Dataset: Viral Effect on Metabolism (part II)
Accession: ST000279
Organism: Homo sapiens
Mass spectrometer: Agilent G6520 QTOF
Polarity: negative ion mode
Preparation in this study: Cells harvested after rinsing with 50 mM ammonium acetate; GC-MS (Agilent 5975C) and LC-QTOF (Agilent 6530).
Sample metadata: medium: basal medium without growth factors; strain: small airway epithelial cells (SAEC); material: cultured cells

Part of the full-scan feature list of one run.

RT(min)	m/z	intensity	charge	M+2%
7.25	315.252	1.4e3	-	-
7.25	289.119	1.4e3	-	-
7.25	185.154	1.2e3	-	-
7.27	289.073	1.6e3	-	-
7.30	132.998	2.1e3	-	-
7.30	125.009	2.0e3	-	-
7.30	347.010	1.9e3	-	-
7.30	365.260	1.5e3	-	-
7.30	212.072	1.3e3	-	-
7.30	455.123	1.2e3	-	-
7.32	369.102	1.3e3	-	-
7.32	463.280	1.2e3	-	-
7.33	129.092	1.4e3	-	-
7.33	156.952	1.4e3	-	-
7.33	446.272	1.1e3	-	-
7.35	265.032	1.6e3	-	-
7.35	780.028	1.2e3	-	-
7.37	254.022	1.5e3	-	-
7.37	178.984	1.1e3	-	-
7.38	255.027	2.4e3	-	-
7.38	344.994	1.3e3	-	-
7.38	251.013	1.2e3	-	-
7.42	194.989	1.4e3	-	-
7.42	388.814	1.3e3	-	-
7.45	307.014	2.2e3	-	-
7.45	388.815	1.4e3	-	-
7.45	530.966	1.2e3	-	-
7.47	277.055	1.5e3	-	-
7.47	352.091	1.4e3	-	-
7.47	608.385	1.2e3	-	-
7.48	461.284	1.6e3	-	-
7.48	423.098	1.3e3	-	-
7.50	318.148	1.7e3	-	-
7.50	365.259	1.6e3	-	-
7.50	372.115	1.2e3	-	-
7.50	391.231	1.2e3	-	-
7.52	341.028	2.0e3	-	-
7.52	138.941	1.2e3	-	-
7.53	443.089	1.4e3	-	-
7.53	212.071	1.3e3	-	-
7.53	419.235	1.2e3	-	-
7.53	267.089	1.1e3	-	-
7.55	271.028	2.5e3	-	-
7.55	269.043	1.4e3	-	-
7.55	287.045	1.3e3	-	-
7.55	231.085	1.1e3	-	-
7.57	263.104	1.9e3	-	-
7.57	235.001	1.3e3	-	-
7.60	217.072	1.4e3	-	-
7.60	178.986	1.3e3	-	-
7.60	361.190	1.2e3	-	-
7.60	386.818	1.2e3	-	-
7.62	194.987	1.7e3	-	-
7.63	183.008	1.6e3	-	-
7.63	347.012	1.5e3	-	-
7.63	317.091	1.3e3	-	-
7.63	882.997	1.2e3	-	-
7.65	383.118	1.6e3	-	-
7.65	344.995	1.5e3	-	-
7.65	117.000	1.4e3	-	-
7.65	391.236	1.2e3	-	-
7.67	287.101	2.3e3	-	-
7.67	277.053	1.5e3	-	-
7.67	267.029	1.1e3	-	-
7.68	228.161	2.3e3	-	-
7.68	365.255	1.7e3	-	-
7.68	234.050	1.6e3	-	-
7.70	145.034	1.5e3	-	-
7.70	269.044	1.2e3	-	-
7.72	289.075	1.7e3	-	-
7.72	354.853	1.3e3	-	-
7.72	297.152	1.2e3	-	-
7.73	231.087	1.6e3	-	-
7.73	390.248	1.3e3	-	-
7.75	210.919	1.5e3	-	-
7.77	352.088	1.5e3	-	-
7.77	257.239	1.5e3	-	-
7.77	185.154	1.4e3	-	-
7.80	418.248	1.6e3	-	-
7.80	185.152	1.2e3	-	-
7.83	304.170	1.3e3	-	-
7.83	455.118	1.3e3	-	-
7.85	327.015	2.2e3	-	-
7.85	344.990	1.4e3	-	-
7.87	380.976	2.2e3	-	-
7.87	544.965	1.7e3	-	-
7.87	489.282	1.2e3	-	-
7.88	318.149	1.8e3	-	-
7.88	594.963	1.5e3	-	-
7.90	272.087	1.2e3	-	-
7.92	156.948	1.3e3	-	-
7.93	221.030	2.3e3	-	-
7.93	235.181	2.2e3	-	-
7.93	487.284	1.3e3	-	-
7.97	383.120	1.9e3	-	-
7.98	125.010	1.2e3	-	-
8.00	233.002	2.3e3	-	-
8.00	174.956	2.2e3	-	-
8.00	132.998	2.2e3	-	-
8.00	155.948	1.7e3	-	-
8.00	489.291	1.2e3	-	-
8.02	307.016	1.9e3	-	-
8.02	344.990	1.6e3	-	-
8.03	215.037	2.0e3	-	-
8.03	434.280	1.2e3	-	-
8.03	423.097	1.2e3	-	-
8.05	361.189	1.5e3	-	-
8.05	135.972	1.4e3	-	-
8.05	365.249	1.4e3	-	-
8.07	217.076	1.6e3	-	-
8.07	195.044	1.5e3	-	-
8.08	231.087	1.3e3	-	-
8.10	171.103	1.5e3	-	-
8.10	347.090	1.5e3	-	-
8.10	391.245	1.2e3	-	-
8.12	276.050	1.7e3	-	-
8.12	344.997	1.4e3	-	-
8.12	285.262	1.4e3	-	-
8.12	305.032	1.2e3	-	-
8.13	430.974	1.8e3	-	-
8.13	214.146	1.4e3	-	-
8.15	448.262	2.2e3	-	-
8.15	494.969	1.7e3	-	-
8.15	391.238	1.4e3	-	-
8.15	480.971	1.4e3	-	-
8.17	221.033	2.4e3	-	-
8.17	235.042	2.0e3	-	-
8.17	461.290	1.6e3	-	-
8.17	183.008	1.5e3	-	-
8.17	178.984	1.3e3	-	-
8.18	196.997	2.1e3	-	-
8.18	213.186	1.2e3	-	-
8.20	447.270	1.8e3	-	-
8.20	474.273	1.2e3	-	-
8.20	361.187	1.2e3	-	-
8.22	291.102	2.5e3	1	-
8.22	307.017	1.6e3	-	-
8.22	286.049	1.6e3	-	-
8.23	289.074	1.8e3	-	-
8.23	473.282	1.5e3	-	-
8.23	347.083	1.3e3	-	-
8.23	352.094	1.2e3	-	-
8.25	186.975	1.8e3	-	-
8.25	475.296	1.5e3	-	-
8.25	449.284	1.1e3	-	-
8.27	129.092	1.3e3	-	-
8.27	277.058	1.2e3	-	-
8.28	361.193	1.4e3	-	-
8.28	254.026	1.2e3	-	-
8.30	178.046	1.2e3	-	-
8.32	339.189	1.1e3	-	-
8.33	244.987	1.4e3	-	-
8.33	487.274	1.3e3	-	-
8.33	183.011	1.3e3	-	-
8.33	419.240	1.2e3	-	-
8.35	248.052	2.2e3	-	-
8.37	383.122	1.7e3	-	-
8.38	377.190	1.5e3	-	-
8.38	210.919	1.4e3	-	-
8.38	217.074	1.3e3	-	-
8.40	174.958	1.9e3	-	-
8.40	449.284	1.5e3	-	-
8.40	285.259	1.4e3	-	-
8.42	461.288	1.8e3	-	-
8.42	390.248	1.4e3	-	-
8.43	194.057	2.3e3	-	-
8.43	221.033	2.3e3	-	-
8.43	347.086	1.7e3	-	-
8.43	446.269	1.5e3	-	-
8.43	434.283	1.5e3	-	-
8.45	291.102	2.5e3	-	-
8.45	287.098	1.9e3	-	-
8.45	195.047	1.6e3	-	-
8.45	423.095	1.2e3	-	-
8.45	781.471	1.2e3	-	-
8.47	369.101	1.3e3	-	-
8.48	195.040	1.2e3	-	-
8.50	344.992	1.5e3	-	-
8.50	463.278	1.3e3	-	-
8.50	605.997	1.2e3	-	-
8.52	235.044	2.1e3	-	-
8.52	489.291	1.4e3	-	-
8.52	250.032	1.3e3	-	-
8.53	277.055	1.4e3	-	-
8.55	369.098	1.4e3	-	-
8.55	145.033	1.3e3	-	-
8.55	352.036	1.2e3	-	-
8.57	419.239	1.2e3	-	-
8.60	285.262	1.3e3	-	-
8.62	263.103	2.3e3	-	-
8.63	330.986	2.5e3	-	-
8.63	315.252	1.7e3	-	-
8.63	116.999	1.3e3	-	-
8.65	443.088	1.2e3	-	-
8.65	287.047	1.2e3	-	-
8.67	448.260	2.3e3	-	-
8.67	156.987	1.4e3	-	-
8.67	494.293	1.2e3	-	-
8.67	423.102	1.2e3	-	-
8.68	434.280	1.4e3	-	-
8.68	273.021	1.2e3	-	-
8.68	352.092	1.2e3	-	-
8.70	430.974	1.6e3	-	-
8.70	289.119	1.4e3	-	-
8.70	156.950	1.3e3	-	-
8.72	254.020	1.2e3	-	-
8.73	271.025	1.9e3	-	-
8.73	215.040	1.5e3	-	-
8.73	475.297	1.4e3	-	-
8.73	489.294	1.4e3	-	-
8.73	272.086	1.2e3	-	-
8.73	502.254	1.2e3	-	-
8.73	472.246	1.2e3	-	-
8.73	275.052	1.2e3	-	-
8.77	459.310	1.7e3	-	-
8.77	344.988	1.6e3	-	-
8.77	354.854	1.3e3	-	-
8.78	210.922	1.3e3	-	-
8.78	244.987	1.3e3	-	-
8.80	232.924	2.2e3	-	-
8.80	487.283	1.6e3	-	-
8.80	455.122	1.3e3	-	-
8.80	267.029	1.3e3	-	-
8.80	441.106	1.2e3	-	-
8.82	582.365	1.4e3	-	-
8.82	112.986	1.2e3	-	-
8.83	390.129	1.2e3	-	-
8.85	316.064	1.8e3	-	-
8.85	277.052	1.6e3	-	-
8.85	235.000	1.5e3	-	-
8.87	265.030	1.7e3	-	-
8.87	661.369	1.2e3	-	-
8.88	307.014	2.3e3	-	-
8.88	461.284	1.7e3	-	-
8.88	157.032	1.2e3	-	-
8.88	329.093	1.2e3	-	-
8.88	383.124	1.2e3	-	-
8.90	347.087	1.8e3	1	-
8.90	263.101	1.8e3	-	-
8.92	276.050	2.4e3	-	-
8.92	221.032	1.7e3	-	-
8.92	487.277	1.5e3	-	-
8.92	323.210	1.1e3	-	-
8.93	365.252	1.7e3	-	-
8.93	423.095	1.6e3	-	-
8.95	122.968	1.4e3	-	-
8.97	265.027	1.6e3	-	-
8.97	312.991	1.3e3	-	-
8.98	140.000	2.2e3	-	-
8.98	394.975	2.0e3	-	-
9.00	459.298	1.5e3	-	-
9.00	472.248	1.2e3	-	-
9.02	312.987	1.3e3	-	-
9.02	386.818	1.2e3	-	-
9.02	145.032	1.1e3	-	-
9.03	341.029	2.5e3	-	-
9.03	210.918	1.4e3	-	-
9.03	564.339	1.2e3	-	-
9.03	183.005	1.2e3	-	-
9.07	269.044	1.3e3	-	-
9.07	472.256	1.3e3	-	-
9.08	347.083	1.6e3	-	-
9.08	609.360	1.4e3	-	-
9.08	244.989	1.2e3	-	-
9.10	196.996	2.1e3	-	-
9.10	881.023	1.5e3	-	-
9.10	446.272	1.2e3	-	-
9.10	474.270	1.2e3	-	-
9.10	590.349	1.2e3	-	-
9.10	599.375	1.2e3	-	-
9.12	459.308	1.8e3	-	-
9.12	435.277	1.5e3	-	-
9.12	316.061	1.3e3	-	-
9.12	515.284	1.2e3	-	-
9.12	417.263	1.2e3	-	-
9.13	263.102	1.7e3	-	-
9.13	352.038	1.2e3	-	-
9.15	330.983	2.5e3	-	-
9.15	257.045	2.3e3	-	-
9.15	487.281	1.6e3	-	-
9.15	234.051	1.5e3	-	-
9.15	352.093	1.2e3	-	-
9.17	480.970	1.2e3	-	-
9.18	221.030	1.9e3	-	-
9.18	449.282	1.5e3	-	-
9.18	494.293	1.4e3	-	-
9.18	781.470	1.3e3	1	-
9.22	475.299	1.7e3	-	-
9.22	195.043	1.5e3	-	-
9.23	461.288	2.1e3	-	-
9.23	174.958	2.0e3	-	-
9.23	285.261	1.3e3	-	-
9.23	591.338	1.2e3	-	-
9.25	1030.013	2.0e3	-	-
9.25	311.172	1.7e3	-	-
9.25	156.952	1.5e3	-	-
9.25	254.022	1.4e3	-	-
9.27	446.266	1.4e3	-	-
9.28	489.291	1.7e3	-	-
9.28	462.275	1.4e3	-	-
9.28	420.242	1.2e3	-	-
9.28	443.089	1.2e3	-	-
9.30	434.286	1.9e3	-	-
9.30	287.043	1.2e3	-	-
9.32	269.248	2.1e3	-	-
9.32	287.045	1.2e3	-	-
9.35	178.984	1.3e3	-	-
9.35	171.102	1.2e3	-	-
9.35	618.327	1.2e3	-	-
9.37	221.030	1.8e3	-	-
9.37	304.170	1.5e3	-	-
9.37	372.121	1.2e3	-	-
9.38	377.190	1.6e3	-	-
9.38	475.295	1.6e3	-	-
9.38	210.916	1.4e3	-	-
9.40	277.056	1.6e3	-	-
9.40	312.988	1.4e3	-	-
9.40	564.342	1.2e3	-	-
9.40	289.121	1.2e3	-	-
9.42	495.283	1.2e3	-	-
9.42	515.288	1.2e3	-	-
9.43	459.305	1.9e3	-	-
9.43	250.037	1.3e3	-	-
9.43	663.362	1.2e3	-	-
9.43	488.260	1.2e3	-	-
9.43	504.253	1.2e3	-	-
9.45	287.221	1.2e3	-	-
9.47	194.940	2.0e3	-	-
9.47	341.028	1.7e3	-	-
9.48	502.253	1.7e3	-	-
9.48	463.283	1.6e3	-	-
9.48	460.293	1.3e3	-	-
9.48	116.996	1.3e3	-	-
9.48	1034.995	1.2e3	-	-
9.50	756.457	1.3e3	-	-
9.50	501.267	1.1e3	-	-
9.52	476.297	1.2e3	-	-
9.53	318.148	2.2e3	1	-
9.53	434.284	1.9e3	-	-
9.53	269.046	1.4e3	-	-
9.53	277.051	1.2e3	-	-
9.55	347.087	1.6e3	-	-
9.55	443.096	1.4e3	-	-
9.55	486.252	1.3e3	-	-
9.57	446.262	1.4e3	-	-
9.57	497.280	1.4e3	-	-
9.57	183.008	1.3e3	-	-
9.57	228.204	1.3e3	-	-
9.57	265.035	1.2e3	-	-
9.58	311.170	1.8e3	-	-
9.58	365.241	1.4e3	-	-
9.60	234.049	1.8e3	-	-
9.60	529.281	1.5e3	-	-
9.60	377.185	1.4e3	-	-
9.60	369.100	1.4e3	-	-
9.62	195.041	1.4e3	-	-
9.62	244.985	1.3e3	-	-
9.63	417.261	1.5e3	-	-
9.63	603.346	1.3e3	-	-
9.65	263.047	2.2e3	-	-
9.65	449.285	1.8e3	-	-
9.65	287.042	1.2e3	-	-
9.67	435.271	1.5e3	-	-
9.68	474.264	1.5e3	-	-
9.68	178.983	1.2e3	-	-
9.70	269.246	2.1e3	-	-
9.70	449.281	1.8e3	-	-
9.70	423.096	1.2e3	-	-
9.70	178.046	1.2e3	-	-
9.72	263.044	2.4e3	-	-
9.72	327.016	2.1e3	-	-
9.72	234.049	1.8e3	-	-
9.72	277.050	1.6e3	-	-
9.72	265.029	1.4e3	-	-
9.72	420.245	1.3e3	-	-
9.72	116.999	1.2e3	-	-
9.72	273.240	1.1e3	-	-
9.73	248.050	2.5e3	-	-
9.73	128.035	1.6e3	-	-
9.73	494.289	1.5e3	-	-
9.73	254.025	1.4e3	-	-
9.73	254.075	1.2e3	-	-
9.75	174.958	2.0e3	-	-
9.75	463.280	1.7e3	-	-
9.77	287.101	1.7e3	-	-
9.77	511.309	1.4e3	-	-
9.77	564.345	1.3e3	-	-
9.78	397.136	1.3e3	-	-
9.80	391.237	1.9e3	-	-
9.80	287.044	1.3e3	-	-
9.80	488.269	1.2e3	-	-
9.80	431.172	1.2e3	-	-
9.80	476.303	1.1e3	-	-
9.82	325.188	1.7e3	-	-
9.82	430.245	1.2e3	-	-
9.83	235.044	1.7e3	-	-
9.83	329.095	1.2e3	-	-
9.85	271.023	2.2e3	-	-
9.85	423.096	1.2e3	-	-
9.87	277.055	1.6e3	-	-
